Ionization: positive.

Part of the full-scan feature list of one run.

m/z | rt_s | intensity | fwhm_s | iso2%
115.968 | 4 | 1.1e1 | 3 | -
145.957 | 5 | 1.3e1 | 6 | -
145.934 | 6 | 3.1e1 | 8 | -
258.888 | 8 | 1.6e1 | 12 | -
135.948 | 8 | 2.1e1 | 8 | -
107.951 | 8 | 1.5e1 | 2 | -
241.889 | 13 | 1.8e1 | 2 | -
117.937 | 14 | 2.4e1 | 5 | -
143.959 | 15 | 3.6e1 | 5 | -
186.962 | 15 | 2.7e1 | 8 | -
139.966 | 15 | 1.6e1 | 4 | -
145.930 | 16 | 2.7e1 | 5 | -
142.965 | 17 | 1.3e1 | 4 | -
112.956 | 17 | 1.1e1 | 5 | -
262.857 | 20 | 1.1e1 | 3 | -
128.953 | 20 | 5.2e1 | 25 | -
142.961 | 22 | 1.1e1 | 7 | -
145.933 | 22 | 3.0e1 | 13 | -
118.944 | 23 | 1.9e1 | 23 | -
303.892 | 23 | 1.1e1 | 4 | -
241.892 | 23 | 1.6e1 | 7 | -
135.948 | 24 | 1.9e1 | 9 | -
186.960 | 25 | 3.9e1 | 8 | -
114.967 | 25 | 1.6e1 | 24 | -
130.969 | 26 | 4.5e1 | 6 | -
117.939 | 27 | 2.0e1 | 5 | -
135.951 | 28 | 1.6e1 | 5 | -
142.965 | 30 | 1.3e1 | 5 | -
111.973 | 30 | 1.1e1 | 5 | -
143.958 | 31 | 3.1e1 | 5 | -
139.971 | 33 | 1.6e1 | 6 | -
186.959 | 34 | 3.1e1 | 3 | -
182.974 | 35 | 1.1e1 | 4 | -
135.952 | 37 | 1.7e1 | 3 | -
145.935 | 38 | 2.6e1 | 4 | -
163.946 | 38 | 1.1e1 | 6 | -
117.936 | 39 | 2.6e1 | 14 | -
186.961 | 39 | 2.9e1 | 6 | -
145.930 | 39 | 2.2e1 | 4 | -
112.960 | 39 | 1.4e1 | 3 | -
139.962 | 40 | 1.2e1 | 5 | -
142.964 | 40 | 1.1e1 | 3 | -
129.141 | 41 | 1.9e1 | 3 | -
451.905 | 42 | 3.9e1 | 4 | -
873.788 | 42 | 3.1e1 | 4 | -
330.855 | 42 | 2.8e1 | 4 | -
354.935 | 42 | 2.7e1 | 3 | -
813.828 | 42 | 1.5e1 | 4 | -
557.856 | 43 | 5.3e1 | 3 | -
481.860 | 43 | 5.1e1 | 3 | -
498.906 | 43 | 4.9e1 | 4 | -
133.001 | 43 | 4.8e1 | 4 | -
442.875 | 43 | 4.5e1 | 5 | -
871.820 | 43 | 4.4e1 | 3 | -
675.815 | 43 | 4.4e1 | 3 | -
244.871 | 43 | 4.3e1 | 4 | -
123.043 | 43 | 4.2e1 | 5 | -
271.948 | 43 | 4.1e1 | 3 | -
727.852 | 43 | 3.8e1 | 3 | -
117.949 | 43 | 3.5e1 | 4 | -
297.943 | 43 | 3.1e1 | 4 | -
683.827 | 43 | 3.1e1 | 3 | -
153.036 | 43 | 2.9e1 | 4 | -
647.829 | 43 | 2.5e1 | 3 | -
637.809 | 43 | 1.9e1 | 5 | -
874.806 | 43 | 1.8e1 | 3 | -
110.545 | 43 | 1.8e1 | 4 | -
566.868 | 43 | 1.6e1 | 3 | -
982.807 | 43 | 1.6e1 | 3 | -
941.785 | 43 | 1.5e1 | 3 | -
127.028 | 43 | 1.1e1 | 3 | -
754.863 | 43 | 4.8e1 | 3 | -
584.883 | 43 | 4.2e1 | 3 | -
105.005 | 43 | 4.1e1 | 4 | -
585.890 | 43 | 4.1e1 | 4 | -
298.943 | 43 | 3.9e1 | 4 | -
868.831 | 43 | 3.7e1 | 4 | -
615.870 | 43 | 3.4e1 | 3 | -
680.827 | 43 | 2.9e1 | 3 | -
110.318 | 43 | 2.5e1 | 3 | -
367.874 | 43 | 2.5e1 | 4 | -
537.885 | 43 | 2.2e1 | 3 | -
928.798 | 43 | 2.0e1 | 3 | -
812.839 | 43 | 1.8e1 | 4 | -
755.857 | 44 | 4.3e1 | 4 | -
558.841 | 44 | 4.0e1 | 3 | -
752.848 | 44 | 3.3e1 | 3 | -
900.785 | 44 | 2.9e1 | 3 | -
233.922 | 44 | 2.6e1 | 4 | -
799.806 | 44 | 1.7e1 | 3 | -
600.785 | 44 | 1.6e1 | 2 | -
185.963 | 44 | 3.5e1 | 4 | -
265.936 | 44 | 2.1e1 | 4 | -
1200.443 | 48 | 5.4e1 | 2 | -
1107.498 | 48 | 4.8e1 | 2 | -
348.780 | 50 | 4.5e1 | 3 | -
430.785 | 51 | 3.2e1 | 3 | -
298.996 | 51 | 3.5e1 | 3 | -
170.046 | 51 | 3.3e1 | 3 | -
158.916 | 51 | 3.2e1 | 5 | -
456.888 | 51 | 2.9e1 | 3 | -
120.068 | 52 | 4.7e1 | 5 | -
118.088 | 52 | 2.9e1 | 3 | -
221.028 | 52 | 2.7e1 | 3 | -
300.064 | 52 | 1.7e1 | 4 | -
304.986 | 53 | 2.2e1 | 3 | -
1191.376 | 56 | 3.8e1 | 2 | -
106.051 | 56 | 2.4e1 | 7 | -
900.205 | 56 | 5.3e1 | 3 | -
651.238 | 56 | 4.0e1 | 2 | -
305.147 | 56 | 2.3e1 | 5 | -
1741.544 | 57 | 5.1e1 | 3 | -
526.152 | 57 | 4.8e1 | 4 | -
136.064 | 57 | 4.5e1 | 3 | -
1913.093 | 57 | 4.3e1 | 3 | -
561.216 | 57 | 3.5e1 | 2 | -
1733.558 | 57 | 3.1e1 | 4 | -
1054.314 | 57 | 2.6e1 | 3 | -
1409.437 | 57 | 5.1e1 | 3 | -
1080.274 | 57 | 3.6e1 | 3 | -
354.103 | 58 | 4.4e1 | 2 | -
383.671 | 58 | 3.5e1 | 3 | -
836.139 | 58 | 4.7e1 | 2 | -
1123.267 | 58 | 4.3e1 | 4 | -
414.044 | 58 | 3.4e1 | 5 | -
1208.236 | 58 | 2.2e1 | 4 | -
455.102 | 58 | 2.2e1 | 4 | -
1543.332 | 59 | 5.1e1 | 5 | -
1185.274 | 59 | 4.9e1 | 6 | -
553.060 | 59 | 3.9e1 | 6 | -
185.009 | 59 | 3.3e1 | 4 | -
368.015 | 59 | 1.9e1 | 4 | -
799.129 | 59 | 4.7e1 | 5 | -
455.011 | 59 | 3.9e1 | 5 | -
519.003 | 59 | 3.2e1 | 5 | -
1565.355 | 59 | 2.6e1 | 5 | -
219.030 | 59 | 2.2e1 | 7 | -
533.067 | 60 | 3.0e1 | 4 | -
203.053 | 60 | 2.9e1 | 3 | -
1239.192 | 60 | 2.8e1 | 6 | -
1224.229 | 60 | 2.4e1 | 4 | -
455.018 | 60 | 4.2e1 | 5 | -
138.054 | 60 | 1.6e1 | 12 | -
889.047 | 60 | 1.6e1 | 4 | -
779.130 | 60 | 1.6e1 | 4 | -
783.169 | 61 | 4.4e1 | 2 | -
760.131 | 61 | 2.6e1 | 5 | -
518.003 | 61 | 1.5e1 | 3 | -
576.100 | 61 | 4.5e1 | 5 | -
739.170 | 62 | 4.9e1 | 6 | -
1201.239 | 62 | 3.4e1 | 4 | -
382.321 | 62 | 2.2e1 | 3 | -
499.115 | 62 | 4.9e1 | 7 | -
775.136 | 62 | 3.1e1 | 5 | -
838.134 | 62 | 2.1e1 | 3 | -
219.025 | 62 | 1.6e1 | 5 | -
120.064 | 62 | 1.5e1 | 4 | -
229.031 | 62 | 1.2e1 | 4 | -
533.054 | 63 | 2.5e1 | 3 | -
462.182 | 63 | 2.1e1 | 2 | -
306.006 | 63 | 2.1e1 | 7 | -
113.965 | 63 | 1.1e1 | 3 | -
306.000 | 64 | 2.4e1 | 6 | -
307.091 | 64 | 1.6e1 | 8 | -
184.076 | 64 | 1.1e1 | 5 | -
335.062 | 64 | 1.5e1 | 4 | -
465.024 | 64 | 1.4e1 | 2 | -
495.018 | 65 | 3.9e1 | 13 | -
233.987 | 65 | 1.2e1 | 3 | -
368.002 | 65 | 2.3e1 | 8 | -
494.012 | 65 | 2.2e1 | 3 | -
264.021 | 65 | 2.0e1 | 4 | -
230.992 | 66 | 1.7e1 | 11 | -
109.032 | 66 | 1.5e1 | 4 | -
143.036 | 66 | 1.3e1 | 14 | -
433.019 | 66 | 2.0e1 | 8 | -
435.025 | 67 | 2.3e1 | 6 | -
623.071 | 67 | 1.3e1 | 4 | -
558.102 | 67 | 1.1e1 | 4 | -
306.011 | 67 | 2.1e1 | 3 | -
569.118 | 67 | 1.3e1 | 3 | -
533.061 | 68 | 2.6e1 | 3 | -
324.971 | 68 | 2.4e1 | 4 | -
396.034 | 68 | 4.9e1 | 3 | -
322.973 | 68 | 3.3e1 | 5 | -
291.023 | 68 | 2.5e1 | 4 | -
210.948 | 68 | 1.4e1 | 4 | -
116.073 | 68 | 1.1e1 | 7 | -
169.018 | 69 | 3.7e1 | 5 | -
391.964 | 69 | 1.9e1 | 5 | -
116.036 | 69 | 1.5e1 | 11 | -
543.133 | 70 | 3.6e1 | 5 | -
368.008 | 70 | 1.8e1 | 6 | -
439.020 | 70 | 1.1e1 | 3 | -
347.982 | 70 | 1.9e1 | 4 | -
233.983 | 70 | 1.4e1 | 5 | -
169.013 | 71 | 4.2e1 | 10 | -
361.996 | 71 | 2.6e1 | 4 | -
139.035 | 71 | 2.5e1 | 5 | -
115.038 | 71 | 1.1e1 | 5 | -
219.026 | 71 | 1.1e1 | 8 | -
175.121 | 72 | 1.3e1 | 3 | -
494.012 | 73 | 1.6e1 | 4 | -
145.048 | 73 | 1.4e1 | 10 | -
113.028 | 73 | 1.1e1 | 3 | -
739.155 | 74 | 1.4e1 | 6 | -
440.022 | 74 | 1.1e1 | 4 | -
128.953 | 75 | 2.0e1 | 8 | -
495.017 | 76 | 2.5e1 | 5 | -
174.076 | 76 | 1.7e1 | 3 | -
245.115 | 76 | 1.6e1 | 3 | -
514.132 | 77 | 4.7e1 | 3 | -
102.055 | 77 | 1.3e1 | 4 | -
113.965 | 78 | 2.7e1 | 10 | -
460.202 | 78 | 4.4e1 | 4 | -
115.040 | 79 | 2.4e1 | 9 | -
215.975 | 80 | 1.3e1 | 5 | -
109.029 | 80 | 1.2e1 | 4 | -
124.040 | 81 | 4.1e1 | 4 | -
263.015 | 82 | 3.8e1 | 9 | -
307.077 | 83 | 1.2e1 | 6 | -
115.042 | 83 | 1.7e1 | 5 | -
495.004 | 83 | 1.4e1 | 4 | -
242.990 | 84 | 2.7e1 | 6 | -
114.969 | 84 | 1.1e1 | 7 | -
277.036 | 85 | 3.5e1 | 4 | -
128.952 | 85 | 2.2e1 | 16 | -
189.040 | 85 | 1.5e1 | 9 | -
591.082 | 85 | 1.4e1 | 7 | -
290.141 | 85 | 1.1e1 | 2 | -
440.020 | 85 | 1.1e1 | 5 | -
147.075 | 86 | 2.2e1 | 3 | -
453.971 | 86 | 2.0e1 | 5 | -
104.054 | 87 | 3.8e1 | 6 | -
141.959 | 88 | 3.3e1 | 18 | -
148.064 | 88 | 3.0e1 | 4 | -
130.971 | 88 | 2.0e1 | 4 | -
127.041 | 89 | 2.0e1 | 7 | -
329.939 | 90 | 1.1e1 | 4 | -
588.069 | 91 | 2.8e1 | 5 | -
348.080 | 91 | 1.8e1 | 4 | -
123.009 | 91 | 1.7e1 | 5 | -
336.960 | 91 | 1.1e1 | 3 | -
405.983 | 92 | 5.0e1 | 7 | -
141.021 | 92 | 4.2e1 | 6 | -
462.978 | 92 | 3.6e1 | 5 | 26
454.976 | 92 | 1.5e1 | 5 | -
427.021 | 92 | 1.2e1 | 9 | -
125.024 | 92 | 4.4e1 | 6 | -
222.064 | 92 | 3.6e1 | 5 | -
544.077 | 92 | 3.2e1 | 4 | -
452.990 | 92 | 2.6e1 | 9 | -
451.988 | 92 | 2.3e1 | 6 | -
591.078 | 92 | 1.8e1 | 7 | -
591.070 | 93 | 2.3e1 | 5 | -
189.122 | 93 | 1.6e1 | 7 | -
115.042 | 93 | 1.1e1 | 3 | -
445.961 | 93 | 1.3e1 | 5 | -
175.027 | 94 | 2.2e1 | 14 | -
442.978 | 94 | 2.0e1 | 4 | -
247.043 | 94 | 1.7e1 | 4 | -
230.991 | 94 | 4.6e1 | 4 | -
442.983 | 94 | 2.5e1 | 4 | -
682.916 | 94 | 2.0e1 | 6 | -
187.022 | 94 | 1.3e1 | 7 | -
589.066 | 95 | 3.7e1 | 7 | -
248.037 | 95 | 2.8e1 | 4 | -
409.021 | 95 | 2.5e1 | 7 | -
395.992 | 95 | 1.9e1 | 2 | -
216.028 | 95 | 1.3e1 | 4 | -
201.958 | 95 | 4.4e1 | 7 | -
263.957 | 95 | 3.2e1 | 8 | -
391.981 | 95 | 2.5e1 | 6 | -
127.039 | 95 | 1.8e1 | 6 | -
436.987 | 95 | 1.1e1 | 3 | -
426.008 | 96 | 2.0e1 | 6 | -
187.109 | 96 | 1.3e1 | 7 | -
291.958 | 97 | 2.4e1 | 5 | -
406.147 | 97 | 1.1e1 | 7 | -
147.078 | 97 | 1.8e1 | 6 | -
229.155 | 98 | 3.2e1 | 3 | -
247.045 | 98 | 1.4e1 | 6 | -
307.083 | 99 | 1.4e1 | 5 | -
186.956 | 100 | 1.3e1 | 5 | -
145.931 | 100 | 1.1e1 | 5 | -
187.945 | 100 | 1.3e1 | 4 | -
568.144 | 101 | 1.1e1 | 4 | -
143.961 | 101 | 2.3e1 | 17 | -
337.592 | 101 | 2.0e1 | 3 | -
229.034 | 103 | 1.4e1 | 5 | -
275.994 | 104 | 2.7e1 | 10 | -
326.968 | 104 | 1.4e1 | 4 | -
261.057 | 104 | 3.3e1 | 5 | -
211.965 | 104 | 2.4e1 | 5 | -
229.971 | 104 | 1.9e1 | 5 | -
307.081 | 105 | 1.1e1 | 4 | -
348.073 | 105 | 2.4e1 | 5 | -
256.134 | 105 | 2.2e1 | 4 | -
544.130 | 105 | 2.2e1 | 3 | -
143.964 | 106 | 1.9e1 | 5 | -
229.027 | 106 | 1.5e1 | 4 | -
170.081 | 107 | 1.7e1 | 3 | -
143.958 | 108 | 2.3e1 | 4 | -
114.972 | 108 | 1.1e1 | 10 | -
141.961 | 108 | 5.0e1 | 12 | -
121.065 | 108 | 2.4e1 | 6 | -
212.056 | 108 | 1.3e1 | 6 | -
696.084 | 109 | 5.5e1 | 4 | -
158.964 | 109 | 4.8e1 | 14 | -
538.133 | 109 | 3.4e1 | 3 | -
308.091 | 109 | 2.3e1 | 3 | -
290.568 | 109 | 2.2e1 | 2 | -
385.083 | 110 | 3.5e1 | 3 | -
313.573 | 110 | 2.4e1 | 3 | -
186.964 | 110 | 1.5e1 | 6 | -
190.073 | 110 | 2.9e1 | 4 | -
344.999 | 110 | 2.1e1 | 4 | -
229.154 | 111 | 4.5e1 | 10 | -
333.143 | 111 | 3.8e1 | 2 | -
111.026 | 111 | 1.5e1 | 6 | -
133.054 | 111 | 1.2e1 | 4 | -
536.093 | 111 | 3.2e1 | 2 | -
128.954 | 111 | 2.8e1 | 7 | -
345.008 | 111 | 2.7e1 | 4 | -
104.110 | 111 | 1.7e1 | 8 | -
158.962 | 112 | 5.1e1 | 3 | -
115.041 | 112 | 1.3e1 | 6 | -
416.021 | 113 | 5.3e1 | 3 | -
241.154 | 113 | 3.9e1 | 10 | -
205.035 | 113 | 3.3e1 | 10 | -
145.015 | 113 | 1.6e1 | 7 | -
667.064 | 113 | 1.4e1 | 4 | -
189.958 | 114 | 5.5e1 | 3 | -
213.985 | 114 | 4.1e1 | 4 | -
119.049 | 114 | 4.1e1 | 4 | -
485.108 | 114 | 3.1e1 | 6 | -
159.030 | 114 | 2.2e1 | 9 | -
381.078 | 114 | 1.7e1 | 4 | -
275.020 | 114 | 2.9e1 | 5 | -
215.977 | 114 | 2.2e1 | 4 | -
365.114 | 114 | 1.3e1 | 6 | -
269.162 | 115 | 4.8e1 | 4 | -
221.096 | 115 | 3.1e1 | 3 | -
291.108 | 115 | 3.1e1 | 3 | -
199.943 | 115 | 1.6e1 | 3 | -
290.985 | 115 | 5.4e1 | 5 | -
128.951 | 116 | 3.5e1 | 5 | -
233.153 | 116 | 2.7e1 | 3 | -
143.963 | 116 | 1.2e1 | 5 | -
170.047 | 117 | 3.2e1 | 4 | -
121.064 | 119 | 1.9e1 | 3 | -
633.175 | 120 | 3.0e1 | 2 | -
916.326 | 120 | 3.8e1 | 4 | -
241.160 | 120 | 3.7e1 | 3 | -
112.960 | 120 | 1.4e1 | 4 | -
219.136 | 121 | 2.6e1 | 3 | -
128.954 | 121 | 3.9e1 | 10 | -
229.153 | 122 | 3.0e1 | 3 | -
311.122 | 122 | 1.9e1 | 3 | -
780.325 | 122 | 2.1e1 | 5 | -
365.105 | 123 | 1.4e1 | 4 | -
143.959 | 123 | 1.1e1 | 5 | -
474.218 | 123 | 1.8e1 | 3 | -
193.128 | 123 | 1.1e1 | 4 | -
133.108 | 124 | 4.9e1 | 5 | -
116.069 | 124 | 1.3e1 | 7 | -
111.020 | 127 | 1.8e1 | 12 | -
171.031 | 127 | 1.1e1 | 3 | -
261.150 | 127 | 4.2e1 | 4 | -
114.968 | 128 | 1.2e1 | 7 | -
115.968 | 129 | 1.2e1 | 7 | -
422.116 | 130 | 2.2e1 | 3 | -
478.107 | 131 | 2.3e1 | 2 | -
203.080 | 133 | 2.6e1 | 3 | -
141.961 | 133 | 5.1e1 | 12 | -
114.973 | 134 | 1.9e1 | 10 | -
156.972 | 134 | 1.3e1 | 4 | -
269.108 | 135 | 2.1e1 | 3 | -
150.053 | 135 | 1.9e1 | 2 | -
306.040 | 136 | 2.6e1 | 3 | -
203.142 | 137 | 3.5e1 | 3 | -
336.133 | 137 | 1.9e1 | 3 | -
296.122 | 137 | 1.7e1 | 3 | -
111.023 | 138 | 2.6e1 | 13 | -
117.939 | 139 | 1.5e1 | 6 | -
115.965 | 139 | 1.5e1 | 9 | -
140.051 | 140 | 1.1e1 | 3 | -
145.933 | 141 | 1.6e1 | 8 | -
156.966 | 141 | 1.2e1 | 6 | -
283.130 | 142 | 2.5e1 | 3 | -
179.049 | 143 | 1.7e1 | 3 | -
342.173 | 143 | 1.1e1 | 3 | -
243.051 | 143 | 1.4e1 | 5 | -
145.936 | 144 | 1.8e1 | 4 | -
128.953 | 145 | 5.2e1 | 33 | -
217.156 | 145 | 4.3e1 | 3 | -
215.141 | 146 | 2.2e1 | 7 | -
321.096 | 146 | 3.4e1 | 4 | -
336.057 | 146 | 3.0e1 | 3 | -
143.067 | 147 | 1.5e1 | 5 | -
